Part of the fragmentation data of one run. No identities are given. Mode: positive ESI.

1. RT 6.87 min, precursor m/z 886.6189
mz,intensity
210.1316,5
224.1478,3
392.1986,2
395.2448,3
505.2841,2
618.3740,4
632.3878,100
633.3914,35
634.3936,8
883.6558,3
884.6404,8

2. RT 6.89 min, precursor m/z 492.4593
mz,intensity
71.0516,5
85.0696,10
89.0290,42
90.0326,4
107.0409,5
133.0609,54
134.0633,3
141.1386,5
151.0742,21
177.0911,17
195.1041,100
196.1065,8
197.1087,3
335.2697,10
418.4009,3
420.3251,5

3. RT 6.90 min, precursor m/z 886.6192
mz,intensity
210.1316,9
224.1479,7
395.2463,2
489.2894,2
505.2833,2
602.3796,4
618.3765,11
619.3763,3
632.3879,100
633.3912,37
634.3962,8
883.6523,3
884.6428,8

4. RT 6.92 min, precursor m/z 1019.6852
mz,intensity
210.1312,3
211.1368,1
224.1486,4
225.1522,1
248.1123,2
362.1850,2
440.2823,1
489.2898,2
602.3776,4
603.3782,2
620.3912,1
906.6016,1
983.7087,1
1019.6843,100

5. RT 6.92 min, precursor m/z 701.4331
mz,intensity
644.3601,1
645.3655,1
699.4102,1
701.4323,100

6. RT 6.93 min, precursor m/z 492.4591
mz,intensity
85.0707,15
89.0282,29
95.0574,15
109.0737,14
123.0551,20
123.0901,12
133.0607,21
151.0736,100
177.0940,14
180.1561,17
195.1043,65
224.1477,17
435.2940,17
490.4088,10

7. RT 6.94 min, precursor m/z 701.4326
mz,intensity
701.4325,100

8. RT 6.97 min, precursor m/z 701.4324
mz,intensity
701.4319,100

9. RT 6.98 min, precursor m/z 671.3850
mz,intensity
671.3845,100

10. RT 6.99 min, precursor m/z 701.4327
mz,intensity
701.4319,100

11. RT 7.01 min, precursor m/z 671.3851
mz,intensity
671.3848,100

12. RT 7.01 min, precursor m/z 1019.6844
mz,intensity
210.1313,1
224.1493,3
225.1523,1
248.1102,2
362.1864,1
489.2892,2
602.3771,5
603.3790,2
983.7077,4
984.7102,2
985.7103,1
1019.6840,100

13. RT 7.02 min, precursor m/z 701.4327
mz,intensity
699.4181,1
701.4323,100

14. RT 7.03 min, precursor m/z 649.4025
mz,intensity
175.0914,7
251.0330,4
307.0989,15
308.1013,2
331.0999,17
332.1038,3
363.1639,31
364.1670,8
369.0812,4
383.1355,2
387.1650,61
388.1689,15
419.2287,6
425.1459,13
426.1505,3
439.1991,7
440.2013,2
443.2299,7
444.2353,2
481.2105,36
482.2138,11
495.2630,15
496.2668,5
537.2745,100
538.2781,37
539.2809,6
551.3268,4
593.3381,69
594.3416,29
595.3449,6
647.4240,3
649.4012,39

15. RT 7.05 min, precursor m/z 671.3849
mz,intensity
671.3847,100

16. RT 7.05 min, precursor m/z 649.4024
mz,intensity
175.0915,8
251.0323,3
307.0985,14
308.1019,3
331.0999,16
332.1029,3
363.1641,32
364.1682,7
369.0808,5
383.1339,2
387.1649,59
388.1684,15
419.2292,7
420.2323,2
425.1454,14
426.1487,4
439.1982,8
440.2022,2
443.2298,7
481.2103,39
482.2130,12
483.2196,2
495.2632,16
496.2661,5
537.2744,100
538.2780,37
539.2812,6
551.3270,4
593.3384,69
594.3414,27
595.3441,5
647.4231,3
649.4016,36

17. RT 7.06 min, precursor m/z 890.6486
mz,intensity
156.1163,1
210.1314,19
211.1343,3
224.1484,13
225.1503,2
248.1119,2
262.1272,1
312.1706,1
324.1698,1
326.1860,3
362.1876,2
363.1872,1
367.2708,1
395.2742,1
489.2903,3
490.2961,1
493.3115,1
509.3419,1
592.4138,1
594.4346,1
602.3775,6
603.3811,2
605.3610,1
606.4023,1
607.4000,1
616.3931,1
618.3754,1
632.3894,2
633.3978,2
634.3890,1
650.4618,1
733.5018,2
886.6691,3
887.6609,7
888.6357,24
890.6483,100

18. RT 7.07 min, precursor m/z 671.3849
mz,intensity
671.3851,100

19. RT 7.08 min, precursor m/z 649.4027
mz,intensity
175.0913,8
251.0323,3
307.0987,14
308.1024,2
331.0999,15
332.1039,3
363.1644,29
364.1681,7
369.0810,5
383.1323,3
387.1651,56
388.1686,14
389.1714,2
419.2295,7
425.1459,15
426.1502,4
439.1983,8
440.2021,2
443.2296,7
481.2105,40
482.2141,13
483.2156,2
495.2633,15
496.2665,5
537.2743,100
538.2784,37
539.2805,7
551.3254,4
593.3381,66
594.3412,28
595.3435,5
647.4238,5
649.4022,37

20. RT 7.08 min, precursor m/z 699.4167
mz,intensity
699.4163,100

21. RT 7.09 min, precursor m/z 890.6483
mz,intensity
156.1164,1
199.0782,1
210.1314,26
211.1351,3
217.0845,1
224.1481,20
225.1514,2
248.1104,3
262.1298,1
312.1687,2
326.1866,3
362.1856,2
379.2368,1
489.2891,4
490.2950,1
493.3096,2
594.4175,1
602.3757,5
603.3798,2
606.3935,2
607.3979,1
616.3916,1
618.3706,1
632.3907,3
633.3927,1
650.4554,1
733.5032,2
734.5037,1
874.6571,1
886.6692,3
887.6608,7
888.6334,38
890.6475,100

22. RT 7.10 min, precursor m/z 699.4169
mz,intensity
699.4169,100

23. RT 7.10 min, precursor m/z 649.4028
mz,intensity
175.0921,3
251.0343,2
307.0980,7
331.1006,8
363.1643,11
364.1670,3
369.0805,15
370.0850,2
387.1648,20
388.1681,5
419.2294,3
425.1468,35
426.1495,10
439.1996,5
481.2104,70
482.2136,22
483.2153,3
495.2627,8
496.2674,3
537.2748,100
538.2778,37
539.2821,6
593.3384,42
594.3425,17
595.3453,3
647.4230,18
649.4024,14

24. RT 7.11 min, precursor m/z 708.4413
mz,intensity
369.0792,3
425.1460,20
426.1489,5
481.2109,56
482.2141,17
483.2143,3
537.2746,100
538.2778,39
539.2808,8
593.3379,60
594.3400,23
595.3445,7
647.4218,18
648.4248,9
649.4023,21
650.4045,10
651.4019,3
671.3840,25
672.3860,6
689.3939,7

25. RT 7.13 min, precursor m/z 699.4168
mz,intensity
699.4168,100

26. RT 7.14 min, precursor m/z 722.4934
mz,intensity
147.0570,2
203.1256,5
210.1307,2
224.1477,3
359.1304,5
415.1977,20
416.2010,5
435.1716,3
453.1810,3
471.2624,11
472.2684,4
491.2319,18
492.2373,4
495.2613,7
496.2670,2
509.2452,7
510.2445,3
547.2952,22
548.3009,7
551.3267,6
552.3275,3
565.3066,43
566.3116,16
567.3148,2
603.3583,23
604.3619,9
607.3917,3
621.3702,86
622.3731,36
623.3773,6
659.4239,16
660.4282,6
677.4346,100
678.4355,46
679.4431,12
722.4921,6

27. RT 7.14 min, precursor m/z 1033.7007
mz,intensity
210.1310,4
211.1362,1
224.1472,2
262.1281,3
362.1887,1
376.2033,2
400.2886,1
404.3014,1
440.2843,1
474.2899,1
489.2926,3
490.2953,1
616.3931,4
617.3965,2
699.4158,2
700.4211,1
997.7226,3
998.7297,1
999.7231,1
1033.7000,100

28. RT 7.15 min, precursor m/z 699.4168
mz,intensity
699.4168,100

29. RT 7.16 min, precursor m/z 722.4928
mz,intensity
147.0575,2
203.1242,5
303.0702,2
359.1320,7
415.1976,22
416.1980,5
435.1672,5
453.1828,2
471.2605,13
472.2646,4
491.2303,18
492.2374,4
495.2639,7
496.2655,3
509.2386,8
510.2426,4
547.2961,25
548.2991,10
551.3251,5
565.3061,49
566.3100,20
567.3112,3
603.3591,22
604.3619,11
607.3889,3
621.3697,90
622.3731,37
623.3761,8
659.4205,13
660.4236,8
677.4338,100
678.4359,50
679.4402,14
683.4460,2
701.4475,2
722.4894,6

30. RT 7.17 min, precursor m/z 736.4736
mz,intensity
147.0563,3
203.1251,6
359.1330,6
415.1982,28
416.2030,7
435.1685,3
453.1794,2
471.2623,14
472.2650,3
491.2321,20
492.2345,6
495.2633,7
496.2660,2
509.2422,12
510.2448,4
547.2958,29
548.2994,10
549.3036,2
551.3269,4
565.3066,55
566.3102,20
567.3126,4
603.3602,25
604.3629,10
605.3657,3
621.3706,90
622.3737,43
623.3773,9
659.4239,16
660.4268,8
661.4255,2
677.4335,100
678.4371,49
679.4402,12
699.4163,73
700.4189,19

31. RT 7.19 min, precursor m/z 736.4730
mz,intensity
147.0566,3
203.1245,5
359.1324,6
415.1972,25
416.2003,5
435.1672,4
453.1767,4
471.2624,15
472.2649,4
491.2327,18
492.2360,6
495.2642,5
496.2669,3
509.2433,17
510.2468,5
547.2958,29
548.2985,10
551.3274,4
565.3062,62
566.3096,24
567.3144,4
603.3600,24
604.3618,10
605.3647,2
621.3705,100
622.3745,41
623.3781,9
639.3820,2
659.4233,16
660.4263,7
661.4295,2
677.4342,95
678.4377,44
679.4399,11
699.4163,71
700.4206,18

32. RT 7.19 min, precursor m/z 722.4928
mz,intensity
147.0571,4
203.1254,4
224.1476,3
303.0672,3
359.1314,5
415.1960,22
416.2007,7
435.1713,3
471.2612,17
472.2671,5
491.2310,20
492.2355,4
495.2608,8
496.2661,3
509.2427,10
547.2964,31
548.2990,11
549.3062,3
551.3270,6
565.3063,50
566.3109,21
567.3144,4
603.3584,28
604.3635,10
621.3704,89
622.3732,41
623.3755,8
659.4227,18
660.4273,10
661.4261,3
677.4335,100
678.4378,51
679.4397,12
683.4437,3
701.4533,3
722.4890,8

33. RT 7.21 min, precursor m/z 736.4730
mz,intensity
147.0565,4
203.1249,5
359.1326,6
415.1980,24
416.2023,6
435.1667,3
453.1775,7
471.2614,12
472.2666,3
491.2312,18
492.2348,4
495.2668,5
509.2418,28
510.2452,8
527.2537,4
547.2959,24
548.2980,9
551.3247,3
565.3071,75
566.3113,30
567.3128,6
583.3175,7
603.3597,23
604.3626,8
621.3705,100
622.3740,43
623.3779,10
639.3792,5
659.4232,15
660.4267,6
677.4341,92
678.4360,46
679.4406,9
695.4443,3
699.4175,82
700.4201,25

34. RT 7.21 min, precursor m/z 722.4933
mz,intensity
203.1248,4
210.1322,5
224.1472,4
359.1332,5
415.1970,24
416.2013,6
471.2613,13
472.2640,4
491.2328,21
492.2364,5
495.2663,8
509.2407,10
510.2462,4
547.2948,23
548.2955,10
551.3276,8
552.3311,4
565.3062,51
566.3093,20
567.3114,6
603.3618,28
604.3611,9
605.3691,4
607.3992,4
621.3701,90
622.3716,39
623.3771,10
659.4249,15
660.4272,8
661.4257,4
677.4333,100
678.4365,50
679.4425,12
683.4407,4
719.4807,4
722.4958,8

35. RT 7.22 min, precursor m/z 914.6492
mz,intensity
142.0990,1
210.1313,5
224.1485,9
225.1530,1
239.0694,1
248.1119,3
249.1153,1
262.1296,1
362.1865,3
363.1920,1
366.1817,2
474.2902,1
479.2697,3
480.2713,1
489.2901,4
490.2955,1
519.3293,1
533.3419,1
602.3777,7
603.3801,2
604.3836,1
616.3842,1
617.3959,1
618.3687,1
632.3880,2
633.4002,1
674.4570,1
773.5232,1
801.5596,1
911.5966,1
912.7032,10
914.6481,100

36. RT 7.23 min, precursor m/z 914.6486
mz,intensity
142.0994,1
210.1320,4
224.1483,7
225.1509,1
239.0742,1
248.1117,5
249.1135,1
262.1290,1
324.1701,1
335.2434,1
362.1867,4
363.1884,1
366.1808,3
367.1849,1
419.2723,1
474.2881,1
479.2688,4
480.2705,1
489.2911,4
490.2911,1
505.3131,1
519.3292,1
533.3459,1
602.3785,9
603.3804,3
604.3861,1
616.3973,1
618.3705,1
632.3915,3
633.3890,1
674.4564,1
759.5129,1
773.5320,1
774.5367,1
912.7010,10
914.6492,100

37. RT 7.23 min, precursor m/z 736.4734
mz,intensity
224.1459,2
397.1126,2
453.1793,16
454.1839,4
471.1886,4
472.1922,2
509.2415,66
510.2450,23
511.2505,4
527.2540,15
528.2547,6
547.2974,2
565.3063,100
566.3092,37
567.3134,9
583.3174,18
584.3203,8
621.3706,83
622.3739,31
623.3796,9
639.3799,17
640.3844,8
677.4357,60
678.4387,31
679.4396,7
695.4450,9
696.4484,4
699.4135,12
700.4213,3

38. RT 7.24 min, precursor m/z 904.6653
mz,intensity
156.1159,1
199.0787,1
210.1315,16
211.1351,2
224.1487,4
225.1516,1
262.1275,4
263.1295,1
311.2477,1
312.1688,3
313.1798,1
362.1857,1
376.2041,2
385.2589,1
395.2735,1
474.2834,1
489.2912,4
490.2916,2
550.4077,1
602.3762,1
603.3937,1
616.3926,6
617.3962,1
618.3748,4
619.3751,4
620.3846,1
632.3842,1
633.3945,1
664.3762,1
664.4755,1
777.5657,2
778.5762,1
900.6650,3
901.6714,5
902.6543,12
904.6637,100

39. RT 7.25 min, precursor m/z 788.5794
mz,intensity
109.0467,1
110.0424,1
156.1178,1
210.1312,2
224.1491,7
225.1492,1
246.1334,1
248.1122,6
249.1134,1
265.2360,1
293.2054,1
362.1865,6
363.1889,1
377.2361,2
407.2717,3
434.3206,2
489.2912,4
490.2919,1
534.3749,3
535.3758,1
548.3901,5
549.3911,1
602.3772,8
603.3824,2
647.4648,1
648.4698,1
675.4926,2
676.4962,1
677.4359,1
785.4721,1
786.5692,1
788.5789,100

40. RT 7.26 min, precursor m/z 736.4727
mz,intensity
397.1154,3
453.1779,19
454.1814,5
471.1906,5
509.2425,69
510.2455,22
511.2512,4
527.2535,16
528.2570,6
565.3068,100
566.3102,40
567.3148,7
583.3187,17
584.3234,6
621.3705,85
622.3741,39
623.3773,8
639.3804,19
640.3837,7
677.4336,64
678.4357,30
679.4391,7
695.4432,9
696.4451,4
699.4147,2

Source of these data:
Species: Moorena bouillonii
Mass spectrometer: impact HD
Latitude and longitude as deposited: 16.85 N, 112.35 E
Setting: Paracel Islands
Extract: dichloromethane-methanol (2:1)
Material: cyanobacterial biomass
Shrimp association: shrimp
Title: Moorena bouillonii extracts
Keywords: Cyanobacterium, Moorena bouillonii
